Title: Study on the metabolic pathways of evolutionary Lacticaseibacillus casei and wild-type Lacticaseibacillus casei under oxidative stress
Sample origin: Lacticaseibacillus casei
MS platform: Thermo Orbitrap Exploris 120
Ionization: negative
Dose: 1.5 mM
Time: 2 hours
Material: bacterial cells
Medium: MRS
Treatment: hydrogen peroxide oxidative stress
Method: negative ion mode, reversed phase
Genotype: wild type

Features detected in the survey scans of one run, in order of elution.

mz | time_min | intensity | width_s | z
174.0773 | 0.69 | 2.8e6 | 2 | -
265.0942 | 0.69 | 2.7e6 | 1 | -
256.1303 | 0.69 | 2.5e6 | 2 | -
314.8957 | 0.69 | 2.5e6 | 2 | -
247.0223 | 0.69 | 2.3e6 | 2 | -
264.0725 | 0.69 | 1.3e6 | 2 | -
371.0985 | 0.69 | 1.0e6 | 1 | -
337.0947 | 0.69 | 1.0e6 | 1 | -
156.9254 | 0.69 | 9.5e5 | 2 | -
201.0993 | 0.69 | 9.2e5 | 1 | -
159.0412 | 0.69 | 9.1e5 | 2 | -
336.8774 | 0.69 | 8.9e5 | 1 | -
329.1096 | 0.69 | 8.4e5 | 3 | -
224.9782 | 0.69 | 7.9e5 | 1 | -
272.0542 | 0.69 | 7.6e5 | 3 | -
415.1243 | 0.69 | 7.5e5 | 1 | -
344.0864 | 0.69 | 7.4e5 | 2 | -
263.0579 | 0.69 | 7.2e5 | 1 | -
274.8869 | 0.69 | 7.1e5 | 1 | -
312.0602 | 0.69 | 6.9e5 | 1 | -
330.8693 | 0.69 | 6.4e5 | 2 | -
397.1137 | 0.69 | 4.8e5 | 3 | -
315.1310 | 0.69 | 2.7e6 | 2 | -
252.0724 | 0.69 | 2.5e6 | 2 | -
189.0041 | 0.69 | 1.6e6 | 3 | -
306.0499 | 0.69 | 1.5e6 | 1 | -
471.1145 | 0.69 | 1.4e6 | 1 | -
350.0503 | 0.69 | 1.4e6 | 1 | -
372.0702 | 0.69 | 1.2e6 | 1 | -
526.1198 | 0.69 | 1.1e6 | 1 | -
334.1257 | 0.69 | 9.5e5 | 2 | -
299.0286 | 0.69 | 8.0e5 | 1 | -
276.1203 | 0.69 | 8.0e5 | 2 | -
336.0502 | 0.69 | 7.6e5 | 3 | -
208.0826 | 0.69 | 6.7e5 | 1 | -
179.0458 | 0.69 | 6.1e5 | 5 | -
326.0395 | 0.69 | 6.0e5 | 2 | -
402.0924 | 0.69 | 5.2e5 | 1 | -
310.0782 | 0.69 | 5.1e5 | 1 | -
405.1268 | 0.69 | 5.0e5 | 2 | -
